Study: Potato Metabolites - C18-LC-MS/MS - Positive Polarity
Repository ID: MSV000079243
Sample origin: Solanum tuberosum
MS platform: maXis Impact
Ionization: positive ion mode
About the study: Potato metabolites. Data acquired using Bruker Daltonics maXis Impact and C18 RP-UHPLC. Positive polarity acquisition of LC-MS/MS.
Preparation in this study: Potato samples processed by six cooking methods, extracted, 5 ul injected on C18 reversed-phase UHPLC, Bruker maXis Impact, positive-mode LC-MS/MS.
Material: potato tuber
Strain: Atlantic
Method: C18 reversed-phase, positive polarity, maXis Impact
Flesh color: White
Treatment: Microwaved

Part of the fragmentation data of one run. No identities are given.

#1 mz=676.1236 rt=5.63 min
m/e;norm. int.
136.075;62
183.149;19
185.165;100
199.107;67
201.121;27
211.143;17
213.160;71
227.102;79
326.168;17
433.206;30

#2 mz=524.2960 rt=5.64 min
m/e;norm. int.
85.030;6
97.029;6
120.080;4
127.039;7
129.054;9
136.075;6
145.049;7
398.341;100
399.345;29
400.349;6

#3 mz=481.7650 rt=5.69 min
m/e;norm. int.
173.131;27
187.144;77
201.119;21
215.140;26
234.990;36
272.165;30
277.000;26
396.327;29
398.341;100
399.344;22

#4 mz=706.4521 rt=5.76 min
m/e;norm. int.
705.464;1
706.451;100

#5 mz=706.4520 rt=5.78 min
m/e;norm. int.
706.451;100

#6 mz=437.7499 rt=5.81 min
m/e;norm. int.
85.027;3
86.100;3
98.095;6
127.036;4
129.053;6
153.053;4
398.341;100
399.344;36
400.351;8
437.748;10

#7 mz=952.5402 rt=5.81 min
m/e;norm. int.
129.055;11
147.065;14
163.062;11
293.125;10
381.315;21
399.325;22
706.453;13
852.509;100
853.511;54
854.513;17

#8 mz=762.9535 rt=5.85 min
m/e;norm. int.
86.097;23
169.097;35
173.129;77
187.143;44
201.123;23
215.137;30
245.186;34
252.134;100
270.144;70
514.321;48

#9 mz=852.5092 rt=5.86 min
m/e;norm. int.
850.492;1
852.508;100

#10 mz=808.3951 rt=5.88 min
m/e;norm. int.
86.096;30
120.078;26
215.138;34
233.149;40
251.102;100
279.097;83
426.165;39
541.191;81
631.306;27
640.257;55

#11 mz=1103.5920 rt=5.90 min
m/e;norm. int.
197.128;7
425.235;6
454.193;4
472.200;4
567.359;7
866.463;5
1039.574;4
1094.069;4
1094.583;4
1103.591;100

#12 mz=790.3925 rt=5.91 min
m/e;norm. int.
173.128;30
217.133;62
245.128;100
265.153;27
338.181;28
344.196;38
509.274;55
510.279;24
707.851;37
790.393;44

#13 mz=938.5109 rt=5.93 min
m/e;norm. int.
129.054;1
189.076;1
380.330;2
734.441;1
894.521;7
895.522;3
896.522;1
936.494;2
938.511;100

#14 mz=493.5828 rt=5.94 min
m/e;norm. int.
110.072;33
120.080;100
129.101;24
136.076;22
166.062;21
166.085;36
217.134;27
237.134;35
253.096;24
333.164;19

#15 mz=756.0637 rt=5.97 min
m/e;norm. int.
110.071;92
120.079;44
129.101;45
166.088;53
193.095;46
217.132;100
245.129;78
253.195;62
344.194;58
609.664;51

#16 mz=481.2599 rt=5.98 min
m/e;norm. int.
110.070;18
120.082;50
129.052;16
129.104;26
173.128;18
245.129;17
246.183;17
253.094;17
398.342;100
399.343;52

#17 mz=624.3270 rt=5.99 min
m/e;norm. int.
129.102;8
173.128;14
217.135;6
218.148;6
245.128;11
344.197;6
475.993;6
477.990;8
540.007;17
622.028;100

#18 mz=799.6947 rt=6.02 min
m/e;norm. int.
86.096;15
183.148;18
185.165;91
199.108;40
211.143;20
213.159;100
227.103;56
326.173;15
718.386;16
746.654;18

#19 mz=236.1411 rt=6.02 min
m/e;norm. int.
99.105;3
107.086;7
123.117;4
124.113;14
136.051;48
137.054;3
138.049;15
142.123;100
143.127;8
236.144;3

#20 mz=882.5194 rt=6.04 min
m/e;norm. int.
129.101;2
136.075;1
147.062;1
166.082;1
169.101;1
197.128;1
253.197;1
866.479;1
880.500;1
882.519;100

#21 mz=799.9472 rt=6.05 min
m/e;norm. int.
120.081;29
129.105;26
136.077;52
157.107;24
185.164;81
199.109;31
213.158;100
227.104;28
326.171;22
746.655;31

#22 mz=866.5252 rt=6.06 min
m/e;norm. int.
116.068;5
136.075;2
185.162;3
187.141;4
215.139;2
228.129;2
270.147;2
514.321;2
864.510;3
866.523;100

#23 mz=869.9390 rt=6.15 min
m/e;norm. int.
157.136;37
211.105;55
215.140;40
228.134;61
260.199;41
261.090;51
357.167;39
415.316;39
673.387;100
772.453;67

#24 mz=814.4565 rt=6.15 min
m/e;norm. int.
120.080;100
185.165;46
213.161;55
229.118;63
243.145;33
276.136;59
357.176;57
375.187;33
405.175;34
569.340;65

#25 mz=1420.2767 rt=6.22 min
m/e;norm. int.
116.068;29
217.131;18
245.130;16
246.130;19
360.196;17
750.292;17
1065.696;18
1381.239;18
1414.585;21
1420.282;100

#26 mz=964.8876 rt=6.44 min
m/e;norm. int.
120.079;100
122.066;14
130.065;39
159.090;41
160.093;26
188.110;13
578.468;15
741.424;13
863.837;16
930.584;15

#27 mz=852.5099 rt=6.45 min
m/e;norm. int.
82.026;12
116.074;18
120.082;14
156.047;10
213.161;9
263.141;11
293.126;10
445.239;11
814.873;10
852.504;100

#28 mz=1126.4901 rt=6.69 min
m/e;norm. int.
116.069;100
117.074;15
143.116;19
157.107;18
159.077;17
185.163;67
213.159;38
245.126;16
270.178;17
1126.496;33

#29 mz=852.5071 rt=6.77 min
m/e;norm. int.
120.083;12
136.076;20
200.202;11
217.884;10
548.830;12
773.440;13
824.031;10
846.783;11
849.533;15
852.509;100

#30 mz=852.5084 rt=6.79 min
m/e;norm. int.
86.100;13
120.081;16
136.075;12
176.109;19
195.151;14
375.734;14
483.263;12
547.768;18
831.181;12
852.508;100

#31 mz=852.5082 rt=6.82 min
m/e;norm. int.
109.104;12
115.042;10
116.072;11
116.098;9
251.103;14
284.091;10
554.326;10
600.363;9
656.377;9
852.512;100

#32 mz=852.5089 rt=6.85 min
m/e;norm. int.
130.053;10
136.073;11
156.110;10
171.129;10
189.087;13
262.078;11
312.131;12
790.359;10
850.458;10
852.508;100

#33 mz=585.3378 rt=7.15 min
m/e;norm. int.
115.038;5
123.118;14
159.064;23
202.106;16
216.124;100
217.128;18
242.135;6
324.215;12
371.215;14
585.338;23

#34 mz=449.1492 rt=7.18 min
m/e;norm. int.
83.052;11
84.078;13
112.082;13
163.016;30
168.969;11
175.016;12
337.024;100
359.171;13
393.083;44
394.088;22

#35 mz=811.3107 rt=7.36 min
m/e;norm. int.
409.157;6
425.136;100
426.139;27
427.137;12

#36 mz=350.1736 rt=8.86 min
m/e;norm. int.
115.037;10
124.112;47
125.114;12
136.052;100
137.058;9
138.048;24
139.054;6
162.066;8
167.096;9
218.125;7

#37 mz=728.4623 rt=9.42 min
m/e;norm. int.
138.050;14
281.146;10
346.813;11
394.225;14
420.381;11
467.950;10
494.834;11
554.776;12
622.025;22
728.463;100

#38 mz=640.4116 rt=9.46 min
m/e;norm. int.
115.033;8
118.865;8
133.093;9
144.073;11
193.142;9
197.122;9
300.286;9
380.365;8
553.297;8
640.408;100

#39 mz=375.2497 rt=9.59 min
m/e;norm. int.
98.041;13
99.046;13
113.969;13
127.037;11
170.999;9
249.106;10
271.876;12
274.900;11
277.092;10
375.250;100

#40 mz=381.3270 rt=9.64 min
m/e;norm. int.
77.009;13
111.037;19
127.032;21
129.048;37
131.030;15
145.039;14
146.044;12
363.315;14
364.319;14
381.329;100

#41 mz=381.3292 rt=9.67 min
m/e;norm. int.
95.005;15
111.038;28
113.050;15
127.032;21
129.046;26
130.044;12
145.043;37
363.320;20
365.296;21
381.332;100

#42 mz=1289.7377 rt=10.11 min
m/e;norm. int.
163.059;10
186.081;16
204.083;17
261.036;10
365.104;14
379.152;11
636.601;10
650.605;100
651.610;28
652.636;17

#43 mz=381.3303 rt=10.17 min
m/e;norm. int.
96.004;8
111.040;20
127.032;11
129.048;24
131.032;11
145.042;17
363.317;17
365.295;13
366.293;8
381.328;100

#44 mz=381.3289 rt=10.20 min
m/e;norm. int.
100.023;9
111.035;12
117.982;9
127.032;13
129.048;23
130.050;9
145.043;32
363.322;10
365.305;9
381.327;100

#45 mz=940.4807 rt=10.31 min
m/e;norm. int.
144.067;22
162.074;57
261.037;18
298.275;18
324.128;43
486.179;42
664.621;100
665.626;49
760.191;24
922.249;18

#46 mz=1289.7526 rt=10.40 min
m/e;norm. int.
139.063;11
204.084;15
261.039;11
370.373;14
650.609;100
651.608;47
652.596;11
654.778;11
684.594;13
1047.891;13

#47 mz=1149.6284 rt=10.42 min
m/e;norm. int.
162.075;13
261.037;19
262.039;4
298.274;10
552.498;100
553.503;36
554.504;6
598.138;16
599.151;5
1149.633;20

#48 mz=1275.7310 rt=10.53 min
m/e;norm. int.
126.053;9
130.053;11
162.076;13
186.085;22
262.251;12
518.488;11
636.592;100
637.594;42
638.597;10
639.611;14

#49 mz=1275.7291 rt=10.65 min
m/e;norm. int.
119.064;11
138.055;14
168.065;14
204.089;10
280.270;12
380.129;9
636.598;100
637.601;50
638.601;21
694.992;10

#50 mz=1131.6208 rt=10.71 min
m/e;norm. int.
94.064;17
144.066;25
261.040;47
262.253;47
516.473;72
517.480;33
534.487;100
535.493;46
598.139;54
1131.621;27

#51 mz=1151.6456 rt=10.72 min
m/e;norm. int.
96.047;9
109.027;11
162.075;9
261.036;31
554.515;100
555.519;60
556.516;13
598.132;20
599.145;13
1151.634;40

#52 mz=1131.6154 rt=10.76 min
m/e;norm. int.
162.075;34
261.037;30
262.253;22
263.259;9
516.477;55
517.479;17
534.487;100
535.491;31
598.135;25
1131.617;17

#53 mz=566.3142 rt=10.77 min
m/e;norm. int.
119.082;11
144.065;11
162.076;28
245.221;11
261.037;24
262.253;100
263.256;27
498.460;12
516.477;30
517.483;11

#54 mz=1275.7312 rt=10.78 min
m/e;norm. int.
138.057;18
186.075;12
204.088;20
204.157;10
520.510;14
598.120;15
636.588;100
637.598;46
637.672;13
638.607;28

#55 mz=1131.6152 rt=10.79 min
m/e;norm. int.
162.075;32
261.036;38
262.253;41
516.477;69
517.479;21
534.487;100
535.490;48
598.140;26
952.534;18
1131.618;37

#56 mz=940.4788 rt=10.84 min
m/e;norm. int.
144.063;28
162.077;85
261.036;31
306.119;21
324.129;41
486.181;29
664.625;100
665.624;43
666.628;32
922.249;22

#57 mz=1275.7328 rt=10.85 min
m/e;norm. int.
126.055;9
144.062;10
162.076;9
186.078;9
204.086;27
206.095;8
298.275;9
636.593;100
637.597;62
638.589;12

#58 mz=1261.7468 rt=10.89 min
m/e;norm. int.
162.078;16
261.035;13
264.264;10
415.166;11
598.130;21
664.622;100
665.618;23
666.626;12
854.623;11
1261.742;26

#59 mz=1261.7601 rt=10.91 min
m/e;norm. int.
162.072;29
444.836;12
598.132;18
599.127;14
624.609;12
664.618;100
665.623;42
666.624;17
669.667;12
1261.745;16

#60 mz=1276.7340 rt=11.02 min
m/e;norm. int.
138.052;19
204.087;18
282.247;8
298.277;10
636.592;100
637.312;9
637.594;30
638.603;19
659.285;11
830.751;9

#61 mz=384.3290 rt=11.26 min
m/e;norm. int.
103.980;17
129.059;10
142.083;10
146.061;10
217.215;11
239.931;10
298.856;13
306.178;11
348.289;10
384.327;100

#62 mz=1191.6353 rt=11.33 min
m/e;norm. int.
138.056;5
168.067;5
186.079;7
204.083;16
298.273;5
552.497;100
553.503;46
554.505;5
812.522;5
988.540;5

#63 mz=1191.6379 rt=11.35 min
m/e;norm. int.
126.054;4
138.054;8
139.063;4
168.062;7
186.077;9
204.088;17
552.498;100
553.501;41
554.500;14
988.552;5

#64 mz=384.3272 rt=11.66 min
m/e;norm. int.
109.106;8
112.037;9
113.033;8
114.020;9
129.032;9
187.080;9
344.835;9
381.323;9
382.252;9
384.327;100

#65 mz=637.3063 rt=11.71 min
m/e;norm. int.
147.119;14
186.095;12
204.087;12
280.267;12
337.024;26
371.141;15
393.084;47
398.341;13
525.174;12
637.303;100

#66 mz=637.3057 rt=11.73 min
m/e;norm. int.
105.069;7
138.054;9
147.114;12
204.083;7
337.041;9
393.083;10
449.146;15
581.245;8
582.248;7
637.305;100

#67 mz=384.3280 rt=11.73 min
m/e;norm. int.
92.052;9
109.035;11
111.041;9
132.044;8
178.976;7
202.111;7
256.978;7
280.953;9
382.337;9
384.328;100

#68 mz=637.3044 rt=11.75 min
m/e;norm. int.
105.071;5
132.097;6
144.065;5
147.115;11
215.147;5
295.110;6
449.148;37
450.154;6
581.240;17
637.305;100

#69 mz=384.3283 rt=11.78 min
m/e;norm. int.
99.065;8
145.058;7
155.045;8
185.975;7
187.032;7
204.132;7
244.160;9
381.343;7
382.329;11
384.329;100

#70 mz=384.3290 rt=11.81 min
m/e;norm. int.
111.036;8
129.028;8
132.987;8
191.034;8
203.050;8
204.066;9
313.193;10
348.864;9
382.338;9
384.328;100

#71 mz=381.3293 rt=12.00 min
m/e;norm. int.
100.022;22
111.039;33
112.039;33
127.030;21
145.042;35
149.027;22
153.006;23
236.800;25
363.323;34
381.330;100

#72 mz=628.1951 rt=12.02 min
m/e;norm. int.
207.033;27
223.063;54
225.044;40
266.999;25
285.009;41
286.009;35
299.060;40
355.069;100
356.068;47
359.027;31

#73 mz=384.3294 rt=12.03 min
m/e;norm. int.
133.036;6
147.046;6
154.971;5
187.938;5
203.054;9
216.129;5
260.936;5
306.122;5
382.328;11
384.329;100

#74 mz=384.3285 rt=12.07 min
m/e;norm. int.
103.021;5
113.035;6
114.063;6
159.082;6
164.931;6
169.925;5
192.985;5
352.304;8
367.284;6
384.330;100

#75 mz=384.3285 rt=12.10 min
m/e;norm. int.
104.992;8
112.046;9
117.027;8
132.045;6
193.892;6
280.150;7
293.890;6
336.877;6
382.357;6
384.328;100

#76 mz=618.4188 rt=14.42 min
m/e;norm. int.
283.261;40
287.952;36
289.953;66
350.947;41
375.003;41
413.978;50
477.998;58
540.007;100
540.047;58
558.012;74

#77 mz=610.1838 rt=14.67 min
m/e;norm. int.
149.047;29
221.085;40
239.094;53
281.051;48
285.010;47
299.066;26
344.976;26
355.072;100
356.071;46
357.067;33

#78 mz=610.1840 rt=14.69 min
m/e;norm. int.
149.043;27
167.052;30
223.085;27
239.095;46
266.995;29
281.050;41
285.009;29
286.009;26
355.070;100
356.069;31
